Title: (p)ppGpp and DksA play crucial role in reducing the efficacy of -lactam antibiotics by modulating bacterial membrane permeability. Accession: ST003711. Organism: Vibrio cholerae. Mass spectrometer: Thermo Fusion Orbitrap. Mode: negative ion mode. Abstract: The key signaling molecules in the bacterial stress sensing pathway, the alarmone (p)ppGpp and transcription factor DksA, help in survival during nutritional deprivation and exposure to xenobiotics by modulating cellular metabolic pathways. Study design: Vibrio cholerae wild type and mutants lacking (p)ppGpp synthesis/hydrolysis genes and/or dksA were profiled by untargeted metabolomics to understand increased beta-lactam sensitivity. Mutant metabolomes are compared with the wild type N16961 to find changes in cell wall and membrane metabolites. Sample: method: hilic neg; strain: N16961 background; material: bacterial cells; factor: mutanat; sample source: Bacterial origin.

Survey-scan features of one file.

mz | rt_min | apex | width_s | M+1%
518.6982 | 6.53 | 9.5e3 | 20 | -
600.6829 | 6.53 | 8.8e3 | 12 | -
418.7237 | 6.53 | 8.5e3 | 25 | -
159.1025 | 6.53 | 7.5e3 | 53 | -
402.7496 | 6.53 | 7.3e3 | 25 | -
141.0920 | 6.53 | 6.6e3 | 55 | -
404.7470 | 6.53 | 5.9e3 | 32 | -
246.8321 | 6.53 | 5.6e3 | 25 | -
312.1723 | 6.53 | 5.4e3 | 50 | -
119.9468 | 6.53 | 5.3e3 | 28 | -
136.0403 | 6.53 | 4.9e3 | 43 | -
115.0763 | 6.56 | 3.7e4 | 64 | -
154.9282 | 6.56 | 2.5e4 | 35 | -
308.8326 | 6.56 | 2.4e4 | 23 | -
364.7939 | 6.56 | 1.4e4 | 25 | -
344.7912 | 6.56 | 1.2e4 | 37 | -
464.7501 | 6.56 | 1.0e4 | 18 | -
292.8586 | 6.56 | 9.9e3 | 30 | -
366.7911 | 6.56 | 9.8e3 | 32 | -
430.8547 | 6.56 | 9.3e3 | 34 | -
244.8349 | 6.56 | 8.9e3 | 25 | -
112.8959 | 6.56 | 8.6e3 | 32 | -
516.7006 | 6.56 | 8.1e3 | 18 | -
502.7242 | 6.56 | 7.0e3 | 16 | -
482.7215 | 6.56 | 7.0e3 | 14 | -
564.7245 | 6.56 | 6.7e3 | 16 | -
78.9187 | 6.56 | 6.5e3 | 28 | -
466.7475 | 6.56 | 6.2e3 | 14 | -
474.9218 | 6.56 | 6.1e3 | 27 | -
135.9708 | 6.56 | 5.6e3 | 51 | -
298.9319 | 6.56 | 5.5e3 | 39 | -
638.6571 | 6.56 | 5.2e3 | 23 | -
116.9284 | 6.59 | 3.0e4 | 37 | -
404.8123 | 6.59 | 2.9e4 | 34 | -
92.9278 | 6.59 | 2.6e4 | 34 | -
252.1300 | 6.59 | 2.2e4 | 9 | -
274.1774 | 6.59 | 2.2e4 | 7 | -
380.7678 | 6.59 | 2.0e4 | 21 | -
406.8098 | 6.59 | 1.4e4 | 30 | -
382.7652 | 6.59 | 1.4e4 | 25 | -
282.7908 | 6.59 | 1.3e4 | 34 | -
130.9571 | 6.59 | 1.2e4 | 16 | -
194.9058 | 6.59 | 9.9e3 | 25 | -
390.8359 | 6.59 | 9.6e3 | 32 | -
456.6978 | 6.59 | 7.9e3 | 21 | -
538.6826 | 6.59 | 6.7e3 | 21 | -
454.7005 | 6.59 | 5.7e3 | 25 | -
222.9681 | 6.59 | 5.6e3 | 32 | -
156.0012 | 6.59 | 5.6e3 | 12 | -
473.2184 | 6.59 | 5.5e3 | 51 | -
660.7046 | 6.59 | 5.3e3 | 28 | -
540.6800 | 6.59 | 5.3e3 | 20 | -
132.9541 | 6.59 | 5.2e3 | 19 | -
177.0920 | 6.59 | 5.2e3 | 44 | -
320.7647 | 6.59 | 4.7e3 | 7 | -
110.8989 | 6.62 | 4.4e4 | 34 | -
94.9249 | 6.62 | 1.8e4 | 34 | -
376.9449 | 6.62 | 1.3e4 | 32 | -
135.9208 | 6.62 | 1.3e4 | 34 | -
284.7880 | 6.62 | 1.1e4 | 25 | -
488.8130 | 6.62 | 8.3e3 | 28 | -
420.7211 | 6.62 | 7.8e3 | 35 | -
462.7711 | 6.62 | 6.3e3 | 32 | -
241.1810 | 6.62 | 5.7e3 | 43 | -
211.1340 | 6.62 | 5.7e3 | 27 | -
197.1547 | 6.62 | 5.6e3 | 18 | -
414.8808 | 6.62 | 4.9e3 | 25 | -
388.8384 | 6.64 | 1.8e4 | 34 | -
258.0386 | 6.64 | 1.2e4 | 11 | -
478.7450 | 6.64 | 7.8e3 | 30 | -
151.0611 | 6.64 | 7.6e3 | 53 | -
158.9116 | 6.64 | 7.1e3 | 59 | -
155.0461 | 6.64 | 7.0e3 | 35 | -
153.0304 | 6.64 | 6.7e3 | 35 | -
372.8644 | 6.64 | 5.8e3 | 30 | -
576.7221 | 6.64 | 4.8e3 | 28 | -
480.7423 | 6.67 | 9.1e3 | 34 | -
266.8169 | 6.67 | 9.1e3 | 30 | -
169.0869 | 6.67 | 5.0e3 | 35 | -
215.0328 | 6.67 | 4.7e3 | 30 | -
563.1832 | 6.70 | 5.4e4 | 7 | 22
503.1620 | 6.70 | 4.9e4 | 7 | -
539.1387 | 6.70 | 2.1e4 | 7 | -
341.1091 | 6.70 | 1.2e4 | 9 | -
510.8599 | 6.70 | 9.9e3 | 34 | -
504.7869 | 6.70 | 8.7e3 | 32 | -
524.7718 | 6.70 | 7.8e3 | 35 | -
242.9854 | 6.70 | 7.2e3 | 59 | -
396.9089 | 6.70 | 5.8e3 | 27 | -
578.7195 | 6.70 | 5.0e3 | 12 | -
342.8119 | 6.70 | 4.7e3 | 14 | -
134.8945 | 6.73 | 5.4e4 | 12 | -
118.9694 | 6.73 | 2.4e4 | 32 | -
486.8155 | 6.73 | 1.3e4 | 27 | -
91.0300 | 6.73 | 1.3e4 | 59 | -
147.0298 | 6.73 | 1.3e4 | 21 | -
143.9155 | 6.73 | 1.1e4 | 35 | -
366.8564 | 6.73 | 8.3e3 | 32 | -
118.0409 | 6.73 | 6.6e3 | 57 | -
526.7690 | 6.73 | 6.3e3 | 30 | -
268.8142 | 6.73 | 6.2e3 | 27 | -
274.8874 | 6.73 | 6.2e3 | 27 | -
494.8860 | 6.73 | 5.5e3 | 21 | -
440.7236 | 6.73 | 5.4e3 | 23 | -
110.8999 | 6.73 | 5.2e3 | 32 | -
390.2945 | 6.73 | 5.2e3 | 37 | -
660.7225 | 6.73 | 4.8e3 | 18 | -
159.9652 | 6.76 | 1.3e4 | 39 | -
562.7454 | 6.76 | 6.5e3 | 27 | -
112.9991 | 6.76 | 6.3e3 | 55 | -
121.0392 | 6.76 | 6.1e3 | 23 | -
191.1077 | 6.76 | 6.0e3 | 57 | -
682.7696 | 6.76 | 5.8e3 | 19 | -
217.1194 | 6.79 | 1.8e4 | 11 | -
502.7895 | 6.79 | 1.3e4 | 30 | -
584.7928 | 6.79 | 8.6e3 | 28 | -
124.0402 | 6.79 | 7.9e3 | 69 | -
80.9166 | 6.79 | 5.6e3 | 41 | -
622.7495 | 6.79 | 5.0e3 | 28 | -
150.0018 | 6.82 | 1.2e4 | 286 | -
180.8399 | 6.82 | 1.0e4 | 39 | -
586.7903 | 6.82 | 6.8e3 | 27 | -
262.9553 | 6.82 | 5.7e3 | 23 | -
213.1860 | 6.82 | 5.7e3 | 50 | -
123.0086 | 6.82 | 5.6e3 | 46 | -
470.8415 | 6.82 | 5.3e3 | 27 | -
608.8373 | 6.82 | 5.3e3 | 32 | -
224.7904 | 6.82 | 4.9e3 | 20 | -
406.9495 | 6.82 | 4.7e3 | 23 | -
273.0319 | 6.85 | 2.2e4 | 9 | -
231.1351 | 6.85 | 1.9e4 | 7 | -
169.8772 | 6.85 | 1.6e4 | 55 | -
178.8429 | 6.85 | 1.4e4 | 41 | -
117.0555 | 6.85 | 8.3e3 | 99 | -
368.8931 | 6.85 | 7.3e3 | 27 | -
143.9913 | 6.85 | 6.8e3 | 23 | -
371.0088 | 6.85 | 6.6e3 | 7 | -
318.8645 | 6.85 | 6.4e3 | 12 | -
171.0662 | 6.85 | 6.4e3 | 30 | -
123.0279 | 6.85 | 6.1e3 | 53 | -
344.8487 | 6.85 | 6.0e3 | 12 | -
144.0665 | 6.85 | 5.0e3 | 50 | -
246.8717 | 6.85 | 4.9e3 | 12 | -
125.9001 | 6.85 | 4.9e3 | 12 | -
568.8186 | 6.85 | 4.8e3 | 16 | -
375.2485 | 6.88 | 8.0e3 | 53 | -
140.9860 | 6.88 | 7.2e3 | 35 | -
108.0215 | 6.88 | 6.8e3 | 50 | -
95.0249 | 6.88 | 6.3e3 | 131 | -
127.0148 | 6.88 | 5.1e3 | 53 | -
532.8418 | 6.88 | 5.1e3 | 9 | -
725.2363 | 6.91 | 3.9e4 | 7 | -
254.8848 | 6.91 | 2.0e4 | 28 | -
701.1922 | 6.91 | 1.6e4 | 7 | -
189.0880 | 6.91 | 1.3e4 | 9 | -
246.8142 | 6.91 | 9.4e3 | 27 | -
172.9578 | 6.91 | 9.0e3 | 25 | -
464.7684 | 6.91 | 7.3e3 | 28 | -
256.8821 | 6.91 | 7.0e3 | 32 | -
452.8366 | 6.91 | 6.8e3 | 28 | -
102.9566 | 6.91 | 6.6e3 | 30 | -
466.8703 | 6.91 | 6.2e3 | 18 | -
215.0099 | 6.91 | 5.9e3 | 18 | -
360.8226 | 6.91 | 5.7e3 | 19 | -
161.9445 | 6.91 | 5.1e3 | 12 | -
550.8139 | 6.91 | 4.8e3 | 14 | -
310.8512 | 6.94 | 9.1e3 | 25 | -
354.8594 | 6.94 | 8.7e3 | 16 | -
213.1497 | 6.94 | 7.2e3 | 27 | -
560.7481 | 6.94 | 6.9e3 | 25 | -
600.7666 | 6.94 | 6.9e3 | 30 | -
230.8402 | 6.94 | 6.0e3 | 25 | -
99.0062 | 6.97 | 2.2e4 | 32 | -
167.8775 | 6.97 | 1.6e4 | 62 | -
174.9924 | 6.97 | 1.5e4 | 30 | -
236.9186 | 6.97 | 1.3e4 | 23 | -
178.8404 | 6.97 | 1.1e4 | 37 | -
167.9832 | 6.97 | 6.9e3 | 35 | -
330.8147 | 6.97 | 6.9e3 | 34 | -
248.8115 | 6.97 | 6.7e3 | 27 | -
160.9113 | 6.97 | 6.5e3 | 41 | -
225.1861 | 6.97 | 6.3e3 | 57 | -
212.8741 | 6.97 | 6.2e3 | 19 | -
119.0249 | 6.97 | 5.6e3 | 39 | -
602.7642 | 6.97 | 5.6e3 | 27 | -
173.1183 | 6.97 | 5.3e3 | 53 | -
93.0092 | 6.97 | 5.1e3 | 53 | -
278.9293 | 7.00 | 2.8e4 | 28 | -
176.8433 | 7.00 | 1.5e4 | 41 | -
134.9255 | 7.00 | 1.3e4 | 19 | -
391.0212 | 7.00 | 9.6e3 | 53 | -
408.7709 | 7.00 | 7.3e3 | 9 | -
94.9804 | 7.00 | 6.9e3 | 34 | -
92.0252 | 7.00 | 6.8e3 | 55 | -
262.8456 | 7.00 | 6.3e3 | 28 | -
127.0763 | 7.00 | 5.6e3 | 30 | -
378.8856 | 7.00 | 5.5e3 | 9 | -
220.8873 | 7.00 | 5.4e3 | 11 | -
270.8588 | 7.03 | 4.5e4 | 16 | -
236.8613 | 7.03 | 2.7e4 | 9 | -
334.8385 | 7.03 | 2.4e4 | 9 | -
160.9492 | 7.03 | 2.4e4 | 9 | -
432.8154 | 7.03 | 2.1e4 | 11 | -
370.8334 | 7.03 | 1.9e4 | 21 | -
272.8562 | 7.03 | 1.5e4 | 28 | -
326.8253 | 7.03 | 1.4e4 | 12 | -
370.8151 | 7.03 | 1.3e4 | 9 | -
468.8104 | 7.03 | 1.2e4 | 21 | -
424.8025 | 7.03 | 1.1e4 | 9 | -
432.8728 | 7.03 | 1.0e4 | 11 | -
228.8481 | 7.03 | 9.3e3 | 30 | -
417.3225 | 7.03 | 8.1e3 | 53 | -
566.7701 | 7.03 | 8.1e3 | 9 | -
396.8388 | 7.03 | 7.7e3 | 7 | -
328.8229 | 7.03 | 7.6e3 | 11 | -
522.7791 | 7.03 | 6.4e3 | 7 | -
468.7921 | 7.03 | 6.1e3 | 14 | -
272.8381 | 7.03 | 6.1e3 | 28 | -
372.8124 | 7.03 | 6.0e3 | 14 | -
722.7874 | 7.03 | 5.1e3 | 12 | -
350.8697 | 7.06 | 4.7e4 | 11 | -
394.8595 | 7.06 | 4.2e4 | 11 | -
296.8825 | 7.06 | 3.5e4 | 12 | -
827.2680 | 7.06 | 2.4e4 | 5 | -
116.9594 | 7.06 | 1.8e4 | 9 | -
564.7899 | 7.06 | 1.8e4 | 12 | -
352.8680 | 7.06 | 1.7e4 | 12 | -
254.8907 | 7.06 | 1.4e4 | 12 | -
396.8575 | 7.06 | 1.3e4 | 9 | -
530.7927 | 7.06 | 1.2e4 | 9 | -
298.8806 | 7.06 | 1.0e4 | 14 | -
434.8135 | 7.06 | 7.7e3 | 9 | -
110.0358 | 7.06 | 7.1e3 | 60 | -
238.8769 | 7.06 | 5.3e3 | 11 | -
354.8201 | 7.06 | 4.9e3 | 7 | -
448.8467 | 7.09 | 2.9e4 | 11 | -
492.8368 | 7.09 | 2.2e4 | 11 | -
224.1657 | 7.09 | 2.0e4 | 39 | -
288.8875 | 7.09 | 1.5e4 | 11 | -
450.8451 | 7.09 | 1.1e4 | 7 | -
336.8540 | 7.09 | 1.0e4 | 9 | -
264.9610 | 7.09 | 9.1e3 | 11 | -
380.8439 | 7.09 | 7.6e3 | 9 | -
672.7961 | 7.12 | 5.4e4 | 7 | -
280.8876 | 7.12 | 5.3e4 | 9 | -
114.9801 | 7.12 | 5.1e4 | 14 | -
438.9046 | 7.12 | 4.9e4 | 7 | -
476.8416 | 7.12 | 4.7e4 | 7 | -
156.9673 | 7.12 | 4.6e4 | 9 | -
157.0094 | 7.12 | 4.3e4 | 7 | -
156.9663 | 7.12 | 4.0e4 | 9 | -
494.8708 | 7.12 | 3.5e4 | 7 | -
286.8901 | 7.12 | 3.2e4 | 9 | -
786.7870 | 7.12 | 3.2e4 | 7 | -
384.8671 | 7.12 | 3.2e4 | 11 | -
242.9505 | 7.12 | 3.1e4 | 7 | -
298.9170 | 7.12 | 3.0e4 | 7 | -
576.8169 | 7.12 | 3.0e4 | 7 | -
688.7907 | 7.12 | 2.9e4 | 9 | -
356.9413 | 7.12 | 2.8e4 | 7 | -
606.8640 | 7.12 | 2.8e4 | 7 | -
354.9246 | 7.12 | 2.7e4 | 7 | -
770.7729 | 7.12 | 2.7e4 | 7 | -
426.8776 | 7.12 | 2.6e4 | 7 | -
632.8605 | 7.12 | 2.5e4 | 7 | -
674.7938 | 7.12 | 2.4e4 | 7 | -
552.8764 | 7.12 | 2.3e4 | 7 | -
644.8009 | 7.12 | 2.2e4 | 9 | -
482.8440 | 7.12 | 2.1e4 | 9 | -
118.9306 | 7.12 | 2.1e4 | 12 | -
546.8237 | 7.12 | 2.1e4 | 9 | -
650.8535 | 7.12 | 2.0e4 | 7 | -
156.4690 | 7.12 | 2.0e4 | 7 | -
590.8138 | 7.12 | 2.0e4 | 11 | -
386.8646 | 7.12 | 1.9e4 | 9 | -
590.8499 | 7.12 | 1.9e4 | 7 | -
690.8078 | 7.12 | 1.9e4 | 9 | -
380.8628 | 7.12 | 1.7e4 | 9 | -
428.8750 | 7.12 | 1.7e4 | 7 | -
412.9077 | 7.12 | 1.6e4 | 7 | -
484.8418 | 7.12 | 1.6e4 | 9 | -
478.8395 | 7.12 | 1.6e4 | 7 | -
230.9235 | 7.12 | 1.5e4 | 9 | -
772.7710 | 7.12 | 1.4e4 | 7 | -
646.7983 | 7.12 | 1.4e4 | 7 | -
454.8994 | 7.12 | 1.4e4 | 7 | -
221.0308 | 7.12 | 1.4e4 | 7 | -
226.9367 | 7.12 | 1.4e4 | 7 | -
282.8857 | 7.12 | 1.3e4 | 9 | -
566.7875 | 7.12 | 1.3e4 | 11 | -
664.7648 | 7.12 | 1.3e4 | 12 | -
256.9473 | 7.12 | 1.2e4 | 7 | -
380.8803 | 7.12 | 1.2e4 | 7 | -
624.8111 | 7.12 | 1.1e4 | 11 | -
156.8750 | 7.12 | 1.0e4 | 7 | -
396.8765 | 7.12 | 8.7e3 | 7 | -
494.8348 | 7.12 | 8.5e3 | 7 | -
97.9771 | 7.12 | 8.2e3 | 7 | -
144.9543 | 7.12 | 7.7e3 | 11 | -
690.7702 | 7.12 | 6.9e3 | 7 | -
352.2132 | 7.12 | 6.9e3 | 9 | -
528.8317 | 7.12 | 6.6e3 | 18 | -
370.8516 | 7.12 | 6.4e3 | 7 | -
478.8211 | 7.12 | 5.6e3 | 7 | -
328.9007 | 7.15 | 5.5e4 | 7 | -
324.9138 | 7.15 | 4.0e4 | 7 | -
139.9755 | 7.15 | 3.0e4 | 9 | -
330.8981 | 7.15 | 2.8e4 | 7 | -
422.8909 | 7.15 | 2.4e4 | 5 | -
187.0014 | 7.15 | 2.1e4 | 5 | -
212.9574 | 7.15 | 1.7e4 | 9 | -
662.7668 | 7.15 | 1.6e4 | 11 | -
160.9930 | 7.15 | 1.5e4 | 11 | -
143.9704 | 7.15 | 1.4e4 | 7 | -
241.0849 | 7.15 | 1.2e4 | 9 | -
314.9309 | 7.15 | 1.2e4 | 7 | -
100.9644 | 7.15 | 7.0e3 | 7 | -
142.9541 | 7.15 | 5.4e3 | 7 | -
227.0050 | 7.23 | 5.0e4 | 9 | -
178.9726 | 7.23 | 4.7e4 | 18 | -
576.9523 | 7.23 | 3.9e4 | 5 | -
260.9760 | 7.23 | 2.8e4 | 14 | -
606.9986 | 7.23 | 2.7e4 | 11 | -
171.0274 | 7.23 | 2.3e4 | 23 | -
364.9610 | 7.26 | 3.8e4 | 20 | -
606.9710 | 7.26 | 3.6e4 | 18 | -
320.9711 | 7.26 | 3.4e4 | 11 | -
140.9166 | 7.26 | 3.2e4 | 7 | -
402.9744 | 7.26 | 3.1e4 | 20 | -
712.9637 | 7.26 | 2.8e4 | 9 | -
102.9566 | 7.26 | 2.7e4 | 25 | -
266.9631 | 7.26 | 2.0e4 | 20 | -
666.9424 | 7.26 | 1.6e4 | 11 | -
647.9720 | 7.29 | 5.2e4 | 13 | -
598.9551 | 7.29 | 4.1e4 | 16 | -
348.9663 | 7.29 | 3.7e4 | 18 | -
512.9870 | 7.29 | 3.2e4 | 18 | -
550.9492 | 7.29 | 3.0e4 | 20 | -
802.9537 | 7.29 | 2.5e4 | 18 | -
446.9640 | 7.29 | 2.4e4 | 18 | -
126.9833 | 7.29 | 2.0e4 | 21 | -
282.9579 | 7.32 | 4.9e4 | 21 | -
912.9519 | 7.32 | 4.7e4 | 16 | -
688.9735 | 7.32 | 4.5e4 | 16 | -
632.9520 | 7.32 | 3.9e4 | 20 | -
579.9669 | 7.32 | 3.6e4 | 18 | -
140.5737 | 7.32 | 3.5e4 | 21 | -
714.9548 | 7.32 | 3.5e4 | 18 | -
144.0243 | 7.32 | 3.0e4 | 18 | -
494.9954 | 7.32 | 2.9e4 | 18 | -
830.9489 | 7.32 | 2.8e4 | 18 | -
600.9708 | 7.32 | 2.8e4 | 20 | -
639.9565 | 7.32 | 2.7e4 | 18 | 65
837.9565 | 7.32 | 2.7e4 | 13 | -
314.9691 | 7.32 | 2.4e4 | 12 | -
140.9641 | 7.32 | 2.3e4 | 23 | -
386.9429 | 7.32 | 2.2e4 | 25 | -
504.9713 | 7.32 | 1.5e4 | 9 | -
661.9698 | 7.35 | 5.3e4 | 16 | -
282.9759 | 7.35 | 5.2e4 | 21 | -
669.4793 | 7.35 | 5.1e4 | 14 | -
577.0100 | 7.35 | 5.1e4 | 20 | -
687.0075 | 7.35 | 5.0e4 | 18 | -
194.9887 | 7.35 | 4.9e4 | 21 | -
721.9600 | 7.35 | 4.1e4 | 18 | -
729.9753 | 7.35 | 3.8e4 | 14 | -
807.9913 | 7.35 | 3.5e4 | 11 | -
628.4779 | 7.35 | 3.4e4 | 16 | 64
960.9624 | 7.35 | 3.4e4 | 11 | -
884.9569 | 7.35 | 3.2e4 | 18 | -
796.9566 | 7.35 | 3.1e4 | 14 | -
223.0620 | 7.35 | 2.8e4 | 16 | -
429.0235 | 7.35 | 2.7e4 | 18 | -
528.9673 | 7.35 | 2.6e4 | 20 | -
751.9843 | 7.35 | 2.5e4 | 9 | -
966.9598 | 7.35 | 2.2e4 | 18 | -
546.9622 | 7.35 | 2.0e4 | 18 | -
140.9738 | 7.35 | 1.9e4 | 21 | -
897.9454 | 7.35 | 1.9e4 | 16 | -
518.9674 | 7.35 | 1.5e4 | 20 | -
938.9491 | 7.35 | 1.4e4 | 9 | -
480.9906 | 7.35 | 1.3e4 | 16 | -
635.9918 | 7.38 | 5.6e4 | 14 | -
620.9680 | 7.38 | 5.6e4 | 16 | -
802.0154 | 7.38 | 5.6e4 | 9 | 85
140.9184 | 7.38 | 5.6e4 | 14 | -
553.9884 | 7.38 | 5.5e4 | 14 | 51
862.5074 | 7.38 | 5.3e4 | 11 | -
575.4955 | 7.38 | 5.0e4 | 13 | -
166.9937 | 7.38 | 5.0e4 | 23 | -
895.9990 | 7.38 | 4.7e4 | 11 | -
885.9650 | 7.38 | 4.4e4 | 14 | -
761.0133 | 7.38 | 4.2e4 | 11 | -
141.1155 | 7.38 | 4.2e4 | 13 | -
545.9729 | 7.38 | 4.1e4 | 20 | -
967.9685 | 7.38 | 3.7e4 | 13 | -
305.0893 | 7.38 | 3.7e4 | 14 | -
773.4960 | 7.38 | 3.2e4 | 11 | -
676.9937 | 7.38 | 3.1e4 | 13 | -
919.9602 | 7.38 | 2.9e4 | 11 | -
